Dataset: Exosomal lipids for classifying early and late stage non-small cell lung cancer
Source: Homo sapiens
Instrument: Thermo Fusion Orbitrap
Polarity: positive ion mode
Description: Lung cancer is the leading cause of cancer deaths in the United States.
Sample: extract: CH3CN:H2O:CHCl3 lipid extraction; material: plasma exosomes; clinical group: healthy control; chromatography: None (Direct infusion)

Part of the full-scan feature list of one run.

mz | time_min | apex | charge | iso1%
634.453 | 0.79 | 7.1e6 | 1 | 32
590.426 | 0.79 | 6.5e6 | 1 | 35
678.479 | 0.79 | 6.4e6 | 1 | 42
546.400 | 0.79 | 5.7e6 | 1 | 32
722.505 | 0.79 | 5.3e6 | 1 | 38
502.374 | 0.79 | 3.8e6 | 1 | 27
766.531 | 0.79 | 3.7e6 | 1 | 40
458.348 | 0.79 | 2.4e6 | 1 | 24
810.557 | 0.79 | 2.2e6 | 1 | 40
353.136 | 0.79 | 1.3e6 | - | -
854.584 | 0.79 | 1.1e6 | 1 | 51
862.786 | 0.79 | 8.8e5 | - | -
444.405 | 0.79 | 8.0e5 | - | -
414.321 | 0.79 | 6.7e5 | - | -
419.316 | 0.79 | 5.9e5 | - | -
898.610 | 0.79 | 5.5e5 | 1 | 40
855.739 | 0.79 | 5.2e5 | 1 | 68
880.821 | 0.79 | 4.9e5 | - | -
604.442 | 0.79 | 4.6e5 | - | -
560.416 | 0.79 | 4.3e5 | - | -
574.395 | 0.79 | 4.2e5 | - | -
723.464 | 0.79 | 4.2e5 | - | -
384.217 | 0.79 | 4.1e5 | - | -
692.495 | 0.79 | 3.7e5 | - | -
449.360 | 0.79 | 3.6e5 | - | -
594.161 | 0.79 | 3.6e5 | - | -
662.448 | 0.79 | 3.6e5 | - | -
679.438 | 0.79 | 3.4e5 | - | -
706.474 | 0.79 | 3.4e5 | - | -
692.458 | 0.79 | 3.3e5 | - | -
618.421 | 0.79 | 3.3e5 | - | -
402.228 | 0.79 | 3.2e5 | - | -
648.432 | 0.79 | 3.1e5 | - | -
635.412 | 0.79 | 3.1e5 | - | -
516.390 | 0.79 | 3.0e5 | - | -
736.521 | 0.79 | 3.0e5 | - | -
591.385 | 0.79 | 2.9e5 | - | -
736.484 | 0.79 | 2.9e5 | - | -
428.382 | 0.79 | 2.9e5 | - | -
480.335 | 0.79 | 2.8e5 | 2 | 60
530.369 | 0.79 | 2.8e5 | - | -
391.284 | 0.79 | 2.8e5 | - | -
767.490 | 0.79 | 2.7e5 | - | -
436.309 | 0.79 | 2.6e5 | - | -
683.283 | 0.79 | 2.5e5 | - | -
547.359 | 0.79 | 2.4e5 | - | -
516.353 | 0.79 | 2.3e5 | - | -
560.379 | 0.79 | 2.3e5 | - | -
942.636 | 0.79 | 2.1e5 | - | -
472.363 | 0.79 | 1.6e5 | - | -
811.516 | 0.79 | 1.5e5 | - | -
876.801 | 0.88 | 2.5e7 | 1 | 2
875.789 | 0.88 | 1.9e7 | 1 | 23
872.770 | 0.88 | 1.6e7 | 1 | 53
758.569 | 0.88 | 1.1e7 | 1 | 43
900.801 | 0.88 | 1.1e7 | 1 | 61
848.770 | 0.88 | 8.9e6 | 1 | 58
902.817 | 0.88 | 8.1e6 | - | -
898.786 | 0.88 | 7.9e6 | 1 | 61
786.601 | 0.88 | 7.1e6 | 1 | 43
666.618 | 0.88 | 6.3e6 | 1 | 49
850.786 | 0.88 | 6.2e6 | 1 | 56
782.569 | 0.88 | 5.8e6 | 1 | 47
760.585 | 0.88 | 5.4e6 | 1 | 39
846.755 | 0.88 | 4.7e6 | 1 | 53
810.601 | 0.88 | 4.1e6 | 1 | 48
896.770 | 0.88 | 4.1e6 | 1 | 63
879.741 | 0.88 | 3.9e6 | 1 | 57
753.614 | 0.88 | 3.1e6 | 1 | 44
870.755 | 0.88 | 2.9e6 | 1 | 66
784.585 | 0.88 | 2.6e6 | 1 | 45
904.833 | 0.88 | 2.6e6 | 1 | 61
647.459 | 0.88 | 2.4e6 | 1 | 20
881.757 | 0.88 | 2.4e6 | 1 | 63
675.678 | 0.88 | 2.3e6 | 1 | 47
668.634 | 0.88 | 2.1e6 | 1 | 49
806.570 | 0.88 | 2.0e6 | 1 | 53
924.801 | 0.88 | 1.9e6 | 1 | 63
822.755 | 0.88 | 1.9e6 | 1 | 55
877.726 | 0.88 | 1.9e6 | 1 | 65
369.352 | 0.88 | 1.7e6 | 1 | 31
690.618 | 0.88 | 1.7e6 | 1 | 48
844.739 | 0.88 | 1.5e6 | 1 | 54
904.824 | 0.88 | 1.5e6 | 1 | 15
920.770 | 0.88 | 1.5e6 | 1 | 60
808.585 | 0.88 | 1.3e6 | 1 | 44
894.755 | 0.88 | 1.3e6 | 1 | 67
905.757 | 0.88 | 1.2e6 | 1 | 60
360.324 | 0.88 | 1.1e6 | - | -
648.462 | 0.88 | 1.1e6 | 1 | 22
642.618 | 0.88 | 1.0e6 | 1 | 49
853.725 | 0.88 | 1.0e6 | 1 | 58
888.801 | 0.88 | 9.8e5 | - | -
780.552 | 0.88 | 9.7e5 | 1 | 37
834.601 | 0.88 | 9.5e5 | 1 | 51
903.741 | 0.88 | 9.5e5 | 1 | 60
907.772 | 0.88 | 9.1e5 | 1 | 61
496.340 | 0.88 | 8.0e5 | - | -
818.723 | 0.88 | 7.7e5 | 1 | 51
879.811 | 0.88 | 6.9e5 | 1 | 63
